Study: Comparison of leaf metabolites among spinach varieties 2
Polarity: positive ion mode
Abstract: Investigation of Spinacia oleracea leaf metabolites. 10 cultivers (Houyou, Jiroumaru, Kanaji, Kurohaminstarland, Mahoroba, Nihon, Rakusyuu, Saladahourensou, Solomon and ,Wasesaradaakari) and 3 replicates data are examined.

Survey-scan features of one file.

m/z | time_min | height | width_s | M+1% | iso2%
307.084 | 8.14 | 1.0e4 | 9 | - | -
614.274 | 8.17 | 2.5e4 | 9 | - | -
789.772 | 8.17 | 2.2e4 | 20 | - | -
460.706 | 8.17 | 1.3e4 | 5 | - | -
394.888 | 8.20 | 1.1e4 | 11 | - | -
269.799 | 8.20 | 1.1e4 | 39 | - | -
552.861 | 8.23 | 1.9e4 | 15 | - | -
394.903 | 8.23 | 1.3e4 | 22 | - | -
460.716 | 8.23 | 1.2e4 | 19 | - | -
368.576 | 8.23 | 1.1e4 | 15 | - | -
502.602 | 8.23 | 1.1e4 | 20 | - | -
539.603 | 8.23 | 1.1e4 | 37 | - | -
552.852 | 8.29 | 1.8e4 | 13 | - | -
394.899 | 8.29 | 1.5e4 | 9 | - | -
539.594 | 8.29 | 1.2e4 | 94 | - | -
691.058 | 8.33 | 2.6e4 | 11 | - | -
921.394 | 8.33 | 1.6e4 | 20 | - | -
394.895 | 8.33 | 1.5e4 | 20 | - | -
460.711 | 8.33 | 1.3e4 | 29 | - | -
541.282 | 8.36 | 1.4e4 | 11 | - | -
368.565 | 8.36 | 1.2e4 | 47 | - | -
614.250 | 8.42 | 2.2e4 | 21 | - | -
1105.629 | 8.48 | 1.4e4 | 15 | - | -
614.238 | 8.51 | 1.9e4 | 13 | - | -
394.871 | 8.51 | 1.5e4 | 13 | - | -
552.818 | 8.51 | 1.5e4 | 11 | - | -
425.249 | 8.51 | 1.2e4 | 13 | - | -
1105.644 | 8.60 | 1.2e4 | 11 | - | -
552.849 | 8.64 | 2.0e4 | 9 | - | -
502.591 | 8.64 | 1.3e4 | 9 | - | -
460.708 | 8.64 | 1.2e4 | 15 | - | -
614.286 | 8.70 | 1.4e4 | 21 | - | -
552.833 | 8.73 | 1.8e4 | 19 | - | -
502.576 | 8.73 | 1.2e4 | 43 | - | -
539.611 | 8.73 | 1.0e4 | 71 | - | -
614.257 | 8.76 | 2.3e4 | 46 | - | -
921.374 | 8.76 | 1.5e4 | 30 | - | -
541.281 | 8.79 | 1.5e4 | 24 | - | -
460.697 | 8.79 | 1.2e4 | 24 | - | -
425.264 | 8.82 | 1.4e4 | 15 | - | -
